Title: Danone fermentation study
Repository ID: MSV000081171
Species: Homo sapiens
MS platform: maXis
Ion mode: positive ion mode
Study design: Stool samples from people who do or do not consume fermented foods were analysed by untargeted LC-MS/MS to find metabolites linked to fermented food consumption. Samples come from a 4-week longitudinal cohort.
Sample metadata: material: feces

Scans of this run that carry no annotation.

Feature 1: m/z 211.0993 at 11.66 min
(149.061 100)
(105.033 47)
(150.063 31)
(193.931 11)
(205.045 10)
(205.948 10)
(183.112 9)
(110.059 7)
(209.055 7)
(164.937 7)
(152.918 7)
(135.112 7)
(97.993 6)
(84.958 6)
(197.001 6)
(203.939 5)
(158.948 5)
(170.911 5)
(200.069 5)
(153.085 5)
(186.940 5)
(204.965 4)

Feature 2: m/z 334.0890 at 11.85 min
(149.060 100)
(150.064 14)
(330.851 4)
(105.035 3)
(268.889 3)
(268.920 2)
(278.816 2)
(314.806 2)
(204.061 2)
(97.103 2)
(180.918 2)

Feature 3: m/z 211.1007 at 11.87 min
(149.061 100)
(105.033 52)
(150.058 12)
(125.988 8)
(163.014 7)
(187.882 6)
(169.053 4)
(194.864 4)
(106.034 4)
(204.966 4)
(188.914 4)
(146.978 4)
(154.095 3)

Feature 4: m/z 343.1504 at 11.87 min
(163.075 100)
(105.034 19)
(164.076 12)
(341.266 3)

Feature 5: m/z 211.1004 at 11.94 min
(149.060 100)
(105.033 40)
(170.921 21)
(211.100 11)
(193.932 10)
(150.065 10)
(84.959 7)
(149.095 7)
(194.934 6)
(196.916 6)
(123.047 6)
(158.052 6)
(125.986 6)
(139.015 6)
(147.109 6)
(162.901 5)
(164.997 5)
(116.001 5)
(84.046 4)
(153.120 4)
(188.921 4)
(197.013 4)
(179.004 4)

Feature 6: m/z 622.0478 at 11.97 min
(274.927 100)
(337.103 92)
(243.942 79)
(287.950 79)
(558.010 79)
(236.099 77)
(540.012 77)
(206.960 60)
(530.736 60)
(290.927 58)
(500.225 57)
(331.957 55)
(354.936 55)
(223.928 53)
(270.950 53)
(184.960 49)
(263.961 49)
(329.964 49)
(504.193 49)
(149.062 47)
(125.990 45)
(245.942 45)
(289.943 45)
(329.834 45)
(479.000 45)
(547.219 45)
(557.876 43)
(466.904 42)
(516.418 40)
(549.857 40)
(249.926 36)
(359.087 36)
(374.810 36)
(391.980 36)
(538.926 36)
(470.847 34)

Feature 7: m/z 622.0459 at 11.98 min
(269.937 100)
(476.000 71)
(247.937 60)
(487.712 59)
(564.227 56)
(353.115 54)
(440.744 52)
(291.939 48)
(149.041 46)
(393.974 46)
(316.941 44)
(410.867 44)
(558.707 43)
(416.968 41)
(391.946 40)
(212.912 38)
(241.945 38)
(289.947 38)
(309.968 38)
(448.768 38)
(562.352 38)
(250.913 36)
(270.996 36)
(338.083 36)
(496.032 36)
(361.826 35)
(372.891 35)
(543.525 35)
(122.996 33)
(202.049 33)
(245.944 33)
(394.773 33)
(485.723 33)
(208.929 32)
(219.058 32)
(411.978 32)

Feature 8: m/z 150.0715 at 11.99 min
(105.034 100)
(106.034 9)
(128.020 7)
(110.009 6)
(122.022 6)
(146.026 6)
(123.075 5)
(89.059 4)
(77.039 4)

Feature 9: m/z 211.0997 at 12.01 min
(149.059 100)
(105.031 37)
(188.926 13)
(106.049 10)
(150.067 9)
(160.990 6)
(152.906 6)
(106.036 5)
(194.069 5)
(204.972 5)
(125.980 5)
(123.046 4)
(151.068 4)
(137.094 4)
(178.991 4)
(197.014 4)
(130.963 4)
(177.049 3)
(149.110 3)

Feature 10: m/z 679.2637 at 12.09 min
(365.137 100)
(337.105 63)
(366.148 18)
(600.012 6)
(336.995 5)
(366.110 5)
(344.161 5)
(367.174 5)
(603.895 4)
(627.934 4)
(404.803 4)
(337.022 4)
(456.830 4)
(365.048 4)
(367.876 3)
(421.207 3)
(482.799 3)
(496.666 3)
(637.498 3)
(625.689 3)
(635.476 3)
(407.009 3)
(268.064 3)
(460.538 3)
(641.927 3)
(137.849 3)
(365.932 3)
(467.373 3)
(654.383 3)
(149.063 3)
(326.873 3)
(601.946 3)
(624.767 3)
(641.745 3)
(338.114 3)
(354.855 3)

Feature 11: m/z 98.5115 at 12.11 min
(96.009 100)
(87.005 67)
(95.011 17)
(90.949 9)

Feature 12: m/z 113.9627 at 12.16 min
(90.948 100)
(113.964 76)
(100.943 16)
(101.940 7)
(80.994 7)
(108.953 7)
(91.946 4)

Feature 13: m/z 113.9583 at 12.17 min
(90.947 100)
(108.959 29)
(100.944 19)
(101.922 7)
(99.008 6)
(79.053 4)
(97.968 4)

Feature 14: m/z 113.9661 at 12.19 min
(113.963 100)
(90.946 56)
(108.958 25)
(100.944 15)
(93.068 5)
(110.964 4)
(108.886 3)

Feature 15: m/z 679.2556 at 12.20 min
(365.135 100)
(337.103 74)
(365.092 18)
(366.142 17)
(338.106 6)
(394.890 6)
(611.452 6)
(357.051 5)
(633.709 5)
(572.415 5)
(163.077 4)
(281.944 4)
(226.874 4)
(365.201 4)
(664.014 4)
(365.413 4)
(512.707 4)
(528.871 4)
(105.035 3)
(270.957 3)
(535.428 3)
(631.484 3)
(637.531 3)
(198.894 3)
(261.917 3)
(518.749 3)
(524.272 3)
(327.850 3)
(460.775 3)
(605.701 3)
(336.997 3)
(469.057 3)
(109.025 3)

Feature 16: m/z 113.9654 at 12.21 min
(113.963 100)
(90.947 74)
(108.959 27)
(100.944 10)

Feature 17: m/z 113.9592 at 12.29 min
(90.947 100)
(108.957 28)
(100.943 14)
(102.012 3)

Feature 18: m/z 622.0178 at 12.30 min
(149.058 100)
(246.923 93)
(243.942 84)
(393.968 77)
(476.001 64)
(245.945 62)
(539.972 58)
(478.181 57)
(297.010 55)
(264.106 52)
(470.838 51)
(337.097 49)
(318.018 46)
(339.117 43)
(550.374 43)
(537.964 42)
(95.045 41)
(535.501 39)
(415.871 38)
(490.714 38)
(394.975 36)
(210.880 35)
(579.887 35)
(130.974 33)
(252.909 33)
(266.929 33)
(458.055 33)
(481.743 33)
(338.986 32)
(182.967 30)
(247.930 30)
(306.855 30)
(241.946 29)
(466.921 29)
(575.021 29)
(229.960 28)

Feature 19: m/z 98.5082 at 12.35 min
(87.005 100)
(96.008 69)
(88.002 14)
(95.010 10)
(79.997 6)
(77.999 6)

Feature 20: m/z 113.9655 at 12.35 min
(90.948 100)
(113.963 84)
(108.956 10)
(100.944 8)
(90.928 7)
(92.954 5)
(85.944 4)

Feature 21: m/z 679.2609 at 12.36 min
(365.137 100)
(337.104 48)
(366.138 24)
(338.107 13)
(328.912 4)
(491.498 4)
(229.058 4)
(621.408 4)
(648.858 4)
(627.573 4)
(473.377 3)
(512.067 3)
(109.103 3)
(577.442 3)
(467.025 3)
(582.414 3)
(395.912 3)
(383.949 3)
(633.916 3)
(576.642 3)
(605.855 3)
(613.668 3)
(524.313 2)
(554.774 2)
(316.118 2)
(364.419 2)
(490.765 2)
(572.567 2)
(582.503 2)
(325.899 2)
(367.150 2)
(635.521 2)
(639.078 2)
(373.060 2)
(564.315 2)
(332.146 2)

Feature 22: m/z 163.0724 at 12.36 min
(163.075 100)
(105.035 65)
(139.980 11)
(95.009 9)
(119.980 8)
(140.035 8)
(119.004 8)
(123.042 6)
(137.015 6)
(85.064 5)

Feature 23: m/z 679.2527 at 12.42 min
(337.107 100)
(365.138 75)
(366.139 27)
(337.064 11)
(338.103 9)
(496.445 6)
(240.002 6)
(467.101 5)
(287.999 5)
(365.034 5)
(426.974 5)
(565.105 5)
(571.795 5)
(364.095 5)
(154.944 5)
(482.960 5)
(374.796 4)
(450.920 4)
(620.658 4)
(115.040 4)
(486.780 4)
(507.928 4)
(594.942 4)
(498.921 4)
(95.084 4)
(339.021 4)
(523.445 4)
(642.831 4)
(354.883 3)
(362.242 3)
(397.998 3)
(403.845 3)
(420.803 3)
(431.065 3)
(569.536 3)
(367.141 3)

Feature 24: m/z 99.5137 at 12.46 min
(96.010 100)
(77.994 60)
(87.006 57)
(90.944 31)

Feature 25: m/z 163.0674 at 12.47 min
(105.032 100)
(120.081 12)
(120.104 12)
(131.963 11)
(139.975 10)
(152.002 9)

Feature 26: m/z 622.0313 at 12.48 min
(622.029 100)
(540.002 19)
(105.032 14)
(267.946 9)
(411.993 9)
(561.173 9)
(593.559 9)
(231.930 8)
(578.646 8)
(551.458 8)
(620.339 8)
(309.201 8)
(546.118 8)
(415.285 8)
(552.573 8)
(570.515 8)
(585.034 8)
(422.054 7)
(394.755 7)
(586.011 7)
(485.062 6)
(506.454 6)
(573.844 6)
(318.062 6)
(498.969 6)
(501.909 6)
(559.906 6)
(600.505 6)
(309.954 6)
(247.931 6)
(540.739 6)
(574.120 6)
(606.499 6)
(238.999 5)
(405.010 5)
(424.727 5)

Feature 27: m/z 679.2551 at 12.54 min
(365.136 100)
(337.107 37)
(366.143 14)
(149.056 5)
(332.289 5)
(367.133 4)
(564.904 4)
(660.974 4)
(365.049 3)
(386.809 3)
(629.990 3)
(370.671 3)
(320.693 3)
(338.101 3)
(628.535 3)
(639.882 3)
(233.085 2)
(406.170 2)
(361.202 2)
(603.716 2)
(609.176 2)
(160.986 2)
(337.069 2)
(476.805 2)
(513.608 2)
(163.072 2)
(508.814 2)
(676.979 2)

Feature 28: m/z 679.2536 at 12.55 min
(365.136 100)
(337.103 50)
(366.137 27)
(338.108 16)
(365.072 5)
(367.135 4)
(542.814 3)
(345.150 3)
(298.800 3)
(427.087 3)
(459.913 3)
(481.962 3)
(363.220 3)
(512.822 3)
(658.835 3)
(366.043 2)
(388.794 2)
(645.519 2)
(322.838 2)
(541.177 2)
(368.728 2)
(600.963 2)
(497.785 2)
(618.528 2)
(252.944 2)
(371.058 2)
(635.302 2)

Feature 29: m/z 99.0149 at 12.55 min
(87.004 100)
(96.009 54)
(89.998 18)
(97.010 12)

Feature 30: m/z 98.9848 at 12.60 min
(98.984 100)
(96.010 25)
(87.006 12)
(74.951 4)
(79.018 3)

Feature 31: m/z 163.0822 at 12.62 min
(105.034 100)
(118.947 12)
(148.977 11)
(95.085 10)
(126.961 10)
(105.013 8)
(118.966 7)
(159.968 7)
(134.943 6)

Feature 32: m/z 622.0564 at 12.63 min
(245.940 100)
(479.982 95)
(592.919 85)
(539.970 82)
(307.961 78)
(359.200 78)
(449.020 72)
(227.969 70)
(254.923 68)
(267.978 68)
(427.103 68)
(355.196 65)
(574.231 65)
(311.946 62)
(407.050 62)
(455.995 62)
(536.706 62)
(223.992 60)
(243.930 60)
(250.909 57)
(328.800 57)
(468.472 57)
(505.971 57)
(105.033 55)
(333.175 55)
(408.955 55)
(529.428 55)
(557.999 55)
(242.994 52)
(149.022 50)
(149.049 50)
(190.974 50)
(395.977 50)
(538.241 48)
(553.868 48)
(458.880 45)

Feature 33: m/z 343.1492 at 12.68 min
(163.075 100)
(105.034 34)
(164.080 13)
(106.035 9)
(149.062 6)
(163.042 4)
(314.994 3)
(232.003 3)
(163.024 3)
(186.924 3)
(270.930 3)
(160.992 3)
(243.041 3)
(300.909 3)
(283.024 3)
(244.889 2)
(324.813 2)
(325.372 2)
(123.044 2)
(257.926 2)
(230.996 2)

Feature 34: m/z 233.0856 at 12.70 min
(209.066 100)
(215.023 86)
(105.032 50)
(170.907 48)
(113.970 43)
(178.968 38)
(229.959 36)
(204.988 26)
(191.023 24)
(204.946 24)
(149.049 21)
(179.005 20)
(173.032 19)
(197.008 19)
(199.047 19)
(162.969 18)
(182.918 18)
(211.941 18)

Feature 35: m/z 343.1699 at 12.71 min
(163.075 100)
(105.032 33)
(164.079 19)
(178.998 5)
(283.026 3)
(223.077 3)
(318.320 3)
(239.996 2)
(163.038 2)
(245.052 2)
(159.007 2)
(95.082 2)
(165.084 2)

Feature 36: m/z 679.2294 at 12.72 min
(365.137 100)
(337.105 38)
(366.140 22)
(338.108 11)
(149.062 4)
(584.058 3)
(526.878 3)
(337.378 3)
(590.202 3)
(499.274 2)
(243.100 2)
(545.982 2)
(561.858 2)
(622.024 2)
(670.849 2)

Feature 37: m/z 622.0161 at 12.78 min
(539.999 100)
(455.365 68)
(306.949 57)
(365.136 51)
(620.382 51)
(282.903 49)
(347.019 49)
(245.938 46)
(398.722 46)
(477.951 46)
(536.021 46)
(350.942 44)
(426.348 43)
(557.998 41)
(267.977 40)
(320.818 40)
(337.041 40)
(267.943 38)
(269.939 38)
(455.973 38)
(541.146 38)
(449.679 37)
(536.323 37)
(548.700 37)
(333.945 35)
(471.761 35)
(505.710 35)
(248.934 33)
(457.820 33)
(504.617 33)
(183.960 32)
(197.008 32)
(274.947 32)
(284.014 32)
(289.941 32)
(327.967 32)

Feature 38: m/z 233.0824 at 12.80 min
(233.080 100)
(105.035 20)
(209.064 14)
(218.073 7)
(215.019 4)
(211.936 3)
(197.014 3)
(200.060 3)
(219.070 3)
(121.024 2)
(208.890 2)
(216.061 2)
(169.031 2)
(163.025 2)
(135.948 2)
(180.902 2)
(229.963 2)
(178.998 2)
(191.935 2)
(205.899 1)
(219.103 1)

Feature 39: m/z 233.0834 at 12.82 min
(209.068 100)
(105.033 99)
(215.024 41)
(179.003 29)
(211.938 22)
(162.933 21)
(155.028 20)
(200.065 20)
(188.923 19)
(224.949 16)
(195.020 16)
(146.995 14)
(154.940 12)
(226.898 12)
(100.988 12)
(210.950 12)

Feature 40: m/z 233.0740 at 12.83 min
(105.032 100)
(215.024 43)
(209.067 24)
(197.022 22)
(201.927 20)
(207.051 20)
(219.077 20)
(231.119 18)
(199.953 17)
(209.130 17)
(213.929 17)
(207.026 16)
(198.019 15)
(211.005 15)
(158.994 15)
(190.118 14)
(131.978 13)
(191.937 13)
(219.958 13)
(193.933 12)
(186.913 11)
(136.076 10)
(168.952 10)
(180.912 10)
(186.936 10)
(201.003 10)
(157.052 9)
(208.966 9)
(211.940 8)

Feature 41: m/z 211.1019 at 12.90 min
(149.059 100)
(105.035 50)
(196.991 12)
(184.126 9)
(202.048 8)
(175.095 8)
(207.946 8)
(154.064 8)
(186.958 8)
(106.038 7)
(176.970 6)
(194.947 6)
(84.959 6)
(119.087 6)
(149.035 6)
(178.983 6)
(189.982 6)
(139.949 5)
(150.066 5)
(189.040 5)
(208.822 5)
(209.216 5)

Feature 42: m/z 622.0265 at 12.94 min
(622.023 100)
(337.110 14)
(395.965 9)
(475.992 8)
(477.986 8)
(149.063 8)
(105.037 8)
(564.091 8)
(396.982 7)
(365.140 6)
(393.920 6)
(106.036 6)
(356.799 6)
(458.028 6)
(463.101 6)
(465.163 6)
(580.876 6)
(424.839 5)
(574.723 5)
(267.946 5)
(476.725 5)
(575.032 5)
(469.064 5)
(478.981 5)
(192.007 4)
(242.928 4)
(246.986 4)
(276.930 4)
(287.931 4)
(322.788 4)
(393.966 4)
(451.053 4)
(205.089 4)
(327.965 4)
(351.972 4)
(386.747 4)

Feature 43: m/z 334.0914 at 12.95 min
(149.060 100)
(150.064 17)
(105.033 9)
(334.093 5)
(311.688 3)
(167.069 2)
(152.065 2)
(197.011 2)
(255.867 2)
(298.891 2)
